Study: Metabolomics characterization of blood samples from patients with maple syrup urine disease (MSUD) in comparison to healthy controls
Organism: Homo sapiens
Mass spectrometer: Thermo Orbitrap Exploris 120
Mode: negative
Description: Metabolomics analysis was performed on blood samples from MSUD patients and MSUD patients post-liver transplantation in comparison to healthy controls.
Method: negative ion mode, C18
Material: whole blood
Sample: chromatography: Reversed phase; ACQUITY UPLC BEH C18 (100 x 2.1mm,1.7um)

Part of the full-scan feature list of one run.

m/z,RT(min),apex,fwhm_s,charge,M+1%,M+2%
208.9735,0.66,7.7e5,14,-,-,-
604.0689,0.66,4.8e5,8,-,-,-
133.0421,0.66,4.0e5,3,-,-,-
402.9941,0.66,1.3e6,12,-,-,-
268.9389,0.66,3.1e5,4,-,-,-
324.0320,0.67,2.1e6,5,-,-,-
421.0052,0.67,6.8e5,8,-,-,-
396.9606,0.67,4.5e5,3,-,-,-
148.9668,0.67,3.8e5,11,-,-,-
402.9688,0.67,3.8e5,4,-,-,-
304.9893,0.67,3.7e5,10,-,-,-
99.9247,0.68,1.4e6,12,-,-,-
382.9839,0.68,4.3e5,5,-,-,-
299.0022,0.68,4.2e5,8,-,-,-
638.9638,0.68,3.8e5,11,-,-,-
345.0101,0.68,3.4e5,4,-,-,-
192.9753,0.69,7.1e5,15,-,-,-
98.9548,0.69,6.7e5,13,-,-,-
171.9462,0.69,5.3e5,18,-,-,-
90.0294,0.69,3.8e5,12,-,-,-
542.0681,0.69,3.7e5,4,-,-,-
427.0244,0.69,3.6e5,8,-,-,-
134.0462,0.69,3.4e5,11,-,-,-
601.0084,0.69,1.5e6,13,-,-,-
224.9568,0.69,1.3e6,14,-,-,-
89.0299,0.69,1.1e6,9,-,-,-
131.0816,0.69,8.4e5,3,-,-,-
146.9696,0.69,7.9e5,16,-,-,-
581.0310,0.69,4.6e5,13,-,-,-
613.1388,0.70,1.1e6,3,-,-,-
196.8942,0.70,4.1e5,12,-,-,-
215.8858,0.71,1.3e6,11,-,-,-
157.8621,0.71,1.1e6,11,-,-,-
164.9530,0.71,9.2e5,14,-,-,-
442.0163,0.71,6.6e5,7,-,-,-
184.9436,0.71,6.1e5,14,-,-,-
114.9330,0.71,4.3e5,20,-,-,-
209.9861,0.71,3.1e5,7,-,-,-
194.9726,0.71,3.0e5,16,-,-,-
96.9716,0.71,2.9e5,2,-,-,-
620.0189,0.72,6.4e5,3,-,-,-
201.0253,0.72,3.9e5,6,-,-,-
186.9955,0.72,3.1e5,6,-,-,-
241.9732,0.72,2.9e5,6,-,-,-
742.0672,0.73,8.8e5,3,-,-,-
322.0442,0.73,3.4e6,3,1,12,-
237.0018,0.73,1.1e6,10,-,-,-
159.8592,0.73,7.6e5,11,-,-,-
616.9815,0.73,6.1e5,10,-,-,-
122.8931,0.73,4.8e5,13,-,-,-
217.1189,0.73,3.5e5,6,-,-,-
320.9966,0.73,3.1e5,8,-,-,-
347.0395,0.74,2.0e6,3,-,-,-
213.8887,0.74,1.7e6,12,-,-,-
96.9862,0.74,1.0e6,10,-,-,-
482.0092,0.74,7.6e5,3,-,-,-
588.0738,0.74,6.8e5,6,-,-,-
238.9990,0.74,5.4e5,10,-,-,-
400.0057,0.74,5.3e5,3,-,-,-
404.0138,0.74,5.3e5,4,-,-,-
244.9682,0.74,4.6e5,10,-,-,-
602.0115,0.74,3.5e5,7,-,-,-
457.9646,0.74,3.4e5,3,-,-,-
231.0982,0.74,3.0e5,7,-,-,-
179.0554,0.75,2.7e6,8,-,-,-
291.0571,0.75,8.3e5,6,-,-,-
435.9825,0.75,4.8e5,4,-,-,-
313.0515,0.75,3.8e5,8,-,-,-
134.8643,0.75,3.3e5,14,-,-,-
346.7749,0.75,3.1e5,7,-,-,-
186.0449,0.76,3.8e6,13,-,-,-
344.0320,0.76,2.4e6,5,1,14,-
217.0115,0.76,2.1e6,10,1,15,-
272.0896,0.76,1.7e6,12,-,-,-
384.0322,0.76,1.3e6,5,-,-,-
363.0345,0.76,6.2e5,7,-,-,-
247.0307,0.76,5.4e5,9,-,-,-
293.9993,0.76,4.9e5,3,-,-,-
203.0136,0.76,3.3e5,8,-,-,-
188.9489,0.76,3.1e5,12,-,-,-
243.9678,0.76,3.5e6,12,-,-,-
162.9561,0.76,3.2e6,14,-,-,-
225.0622,0.76,1.0e6,11,-,-,-
420.0087,0.76,9.2e5,5,-,-,-
448.0172,0.76,7.5e5,4,-,-,-
426.0356,0.76,7.0e5,5,-,-,-
231.9672,0.76,6.3e5,7,-,-,-
231.9990,0.76,6.0e5,6,-,-,-
463.9906,0.76,5.9e5,4,-,-,-
622.9898,0.76,5.4e5,15,-,-,-
404.0531,0.76,5.3e5,5,-,-,-
115.0198,0.76,4.9e5,15,-,-,-
156.9984,0.76,2.8e5,8,-,-,-
147.9855,0.77,6.6e5,13,-,-,-
403.9872,0.77,3.6e5,3,-,-,-
253.9813,0.77,3.4e5,7,-,-,-
386.0167,0.78,1.1e6,4,-,-,-
191.0190,0.78,9.9e5,9,-,-,-
401.9905,0.78,7.6e5,5,-,-,-
388.0135,0.78,3.9e5,5,-,-,-
272.8425,0.78,3.5e5,27,-,-,-
131.0704,0.78,2.9e5,2,-,-,-
258.9966,0.79,5.1e5,7,-,-,-
364.0354,0.79,3.2e5,4,-,-,-
782.0595,0.79,3.0e5,7,-,-,-
459.9487,0.79,2.9e5,2,-,-,-
157.0109,0.80,3.4e6,9,-,-,-
206.0014,0.80,3.2e5,9,-,-,-
172.9850,0.80,5.0e5,9,-,-,-
154.8799,0.81,3.1e5,9,-,-,-
760.0773,0.82,5.1e5,6,-,-,-
663.1045,0.82,3.0e5,5,-,-,-
305.0033,0.83,3.3e5,11,-,-,-
167.0203,0.83,3.1e5,6,-,-,-
292.0719,0.83,3.1e5,13,-,-,-
173.0924,0.84,8.2e5,7,-,-,-
720.0593,0.84,6.0e5,5,1,33,34
662.1007,0.84,1.3e6,7,-,-,-
541.0560,0.84,8.5e5,7,-,-,-
698.0777,0.85,3.8e5,8,-,-,-
164.0111,0.85,3.3e5,10,-,-,-
576.0294,0.85,3.2e5,6,-,-,-
247.0447,0.86,5.7e5,8,-,-,-
96.9648,0.86,3.1e5,5,-,-,-
203.0044,0.86,2.9e5,9,-,-,-
112.9845,0.87,2.7e6,5,-,-,-
92.0243,0.87,3.0e6,8,1,6,-
92.0059,0.87,1.0e6,42,-,-,-
252.9453,0.87,6.2e5,9,-,-,-
304.8960,0.87,5.7e5,9,-,-,-
160.0606,0.87,4.0e5,10,-,-,-
226.0118,0.87,4.0e5,5,-,-,-
244.1301,0.87,3.5e5,14,-,-,-
192.9892,0.88,2.1e6,6,1,6,30
185.9932,0.88,1.8e6,6,-,-,-
136.0273,0.88,1.6e6,6,-,-,-
117.9276,0.88,7.7e5,186,-,-,-
302.8987,0.88,5.3e5,5,-,-,-
290.9193,0.88,4.6e5,9,-,-,-
98.9548,0.88,4.4e5,27,-,-,-
288.9221,0.89,1.4e6,10,-,-,-
286.9250,0.89,1.2e6,10,-,-,-
233.0078,0.89,6.3e5,6,-,-,-
266.9222,0.89,5.7e5,5,-,-,-
247.9939,0.89,5.5e5,6,-,-,-
268.9193,0.89,4.7e5,4,-,-,-
260.9772,0.89,3.0e5,8,-,-,-
250.9481,0.89,8.4e5,10,-,-,-
203.0181,0.89,7.2e5,4,-,-,-
312.9485,0.89,6.1e5,8,-,-,-
187.9903,0.89,5.4e5,6,-,-,-
372.1043,0.89,4.4e5,6,-,-,-
254.9899,0.89,4.2e5,5,-,-,-
201.9673,0.89,3.5e5,8,-,-,-
108.9011,0.90,2.8e6,2,-,-,-
148.9487,0.90,6.5e5,5,-,-,-
208.9633,0.90,4.4e5,6,-,-,-
181.0361,0.90,3.0e5,8,-,-,-
96.9869,0.91,6.4e5,8,-,-,-
91.0193,0.91,5.1e5,4,-,-,-
347.0589,0.91,4.9e5,5,-,-,-
228.0638,0.92,1.4e6,20,-,-,-
334.0973,0.93,3.6e5,11,-,-,-
236.8655,0.94,2.9e5,19,-,-,-
130.0863,0.94,3.4e6,1,-,-,-
104.9528,0.95,1.5e6,11,-,-,-
91.0184,0.95,6.6e5,37,-,-,-
333.0936,0.95,2.8e6,11,-,-,-
248.0537,0.95,7.6e5,12,-,-,-
217.1188,0.96,5.0e5,5,-,-,-
115.0026,0.96,2.3e6,7,-,-,-
91.0193,0.96,4.2e5,3,-,-,-
130.0499,0.97,2.8e6,2,-,-,-
219.0131,0.97,4.1e5,6,-,-,-
377.0331,0.97,3.8e5,6,-,-,-
172.9615,0.97,3.3e5,6,-,-,-
188.0557,0.97,3.3e5,9,-,-,-
164.9563,0.98,1.8e6,11,-,-,-
152.0225,0.98,1.4e6,8,1,9,-
108.0192,0.98,1.5e6,8,-,-,-
249.0028,0.98,8.9e5,4,-,-,-
210.9813,0.98,6.2e5,5,-,-,-
188.9991,0.99,4.2e5,3,-,-,-
230.8576,0.99,3.3e5,12,-,-,-
214.0213,0.99,2.8e5,6,-,-,-
270.9848,0.99,6.3e5,6,-,-,-
332.8453,0.99,3.0e5,18,-,-,-
348.8192,1.00,3.5e5,15,-,-,-
150.9925,1.01,8.3e5,6,-,-,-
90.9872,1.01,5.6e5,2,-,-,-
276.8839,1.01,2.8e5,16,-,-,-
111.0189,1.02,3.6e6,15,-,-,-
174.9772,1.02,8.4e5,10,-,-,-
99.0077,1.02,4.4e5,12,-,-,-
352.8608,1.02,3.0e5,11,-,-,-
80.9738,1.02,3.8e6,12,-,-,-
289.0676,1.02,3.2e6,9,1,13,-
306.0579,1.02,9.5e5,6,-,-,-
140.0343,1.02,4.9e5,7,-,-,-
361.0885,1.02,4.7e5,4,-,-,-
